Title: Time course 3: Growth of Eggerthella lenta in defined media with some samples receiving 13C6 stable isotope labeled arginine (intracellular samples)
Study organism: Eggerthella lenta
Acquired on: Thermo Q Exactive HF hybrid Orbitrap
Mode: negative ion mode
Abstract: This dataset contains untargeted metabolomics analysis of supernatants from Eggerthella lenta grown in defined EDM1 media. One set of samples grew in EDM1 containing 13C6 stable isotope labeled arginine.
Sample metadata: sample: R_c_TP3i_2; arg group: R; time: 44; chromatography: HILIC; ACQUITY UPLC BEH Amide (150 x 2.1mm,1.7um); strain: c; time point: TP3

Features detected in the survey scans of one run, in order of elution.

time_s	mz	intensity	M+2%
581	296.8719	5.3e4	-
581	200.8903	3.0e4	-
581	61.9797	2.8e4	-
581	468.8031	2.2e4	-
581	370.8256	2.0e4	-
581	148.9391	1.8e4	-
581	116.9971	1.5e4	-
581	156.9005	1.2e4	-
582	118.0510	1.5e5	-
582	194.9059	1.1e5	-
582	348.8435	3.8e4	-
582	266.8824	3.8e4	-
582	154.9050	3.5e4	-
582	446.8208	3.0e4	-
582	92.9291	2.9e4	-
582	250.8663	1.6e4	-
582	260.9165	1.2e4	-
583	148.9188	4.7e4	-
583	318.8538	3.6e4	-
583	334.8702	1.4e4	-
584	566.7797	1.3e4	-
585	90.9875	4.6e4	-
585	134.8651	2.6e4	-
585	299.9193	1.4e4	-
585	236.8877	1.4e4	-
585	268.8780	1.3e4	-
586	466.8022	1.5e4	-
586	436.8130	1.4e4	-
588	284.9161	4.4e4	-
588	111.0200	1.5e5	-
588	118.0510	1.5e5	-
588	164.9571	1.5e5	-
588	130.0510	1.5e5	-
588	316.8537	4.4e4	-
588	264.8821	2.6e4	-
588	456.8470	1.5e4	-
588	233.1548	1.4e4	-
588	126.0309	1.4e4	-
588	113.0075	1.3e4	-
589	96.9876	3.4e4	-
589	414.8312	1.8e4	-
589	154.9283	1.7e4	-
589	301.9064	1.4e4	-
590	96.9603	1.3e5	-
590	181.9473	6.3e4	-
590	115.9432	2.2e4	-
590	368.8250	1.7e4	-
591	119.9470	1.5e4	-
592	232.9444	3.3e4	-
592	129.9758	2.4e4	-
592	201.9063	1.6e4	-
592	96.9603	1.6e5	-
592	91.0001	2.0e4	-
592	116.9056	1.7e4	-
592	254.9268	1.2e4	-
595	260.9986	8.3e4	-
595	358.9761	7.2e4	-
595	338.9419	6.6e4	-
595	120.0124	6.3e4	-
595	90.9884	4.5e4	-
595	456.9534	3.6e4	-
595	338.9893	2.6e4	-
595	340.9417	1.8e4	-
595	478.9351	1.5e4	-
595	151.9845	1.3e4	-
596	118.0510	1.6e5	-
596	336.9843	1.3e5	-
596	216.9189	9.9e4	-
596	98.9393	5.9e4	-
596	189.9318	2.2e4	-
596	358.9653	2.1e4	-
596	171.9107	2.0e4	-
596	338.9798	1.8e4	-
596	145.9418	1.4e4	-
596	113.0079	1.4e4	-
597	229.9374	1.6e5	11
597	260.8396	1.4e5	-
597	216.8538	1.4e5	-
597	99.9259	1.2e5	-
597	261.8357	1.2e5	-
597	145.9237	9.9e4	-
597	101.9338	9.7e4	-
597	257.8453	7.2e4	-
597	98.9644	6.9e4	-
597	196.9315	6.8e4	-
597	197.8855	6.0e4	-
597	97.9595	5.8e4	-
597	276.8424	5.5e4	-
597	153.8686	5.3e4	-
597	336.8589	5.3e4	-
597	142.9290	4.3e4	-
597	188.9416	4.3e4	-
597	251.9039	3.6e4	-
597	218.9053	3.5e4	-
597	217.8540	3.4e4	-
597	186.9342	3.2e4	-
597	164.9476	2.8e4	-
597	185.9475	2.7e4	-
597	314.8864	2.5e4	-
597	79.9574	2.4e4	-
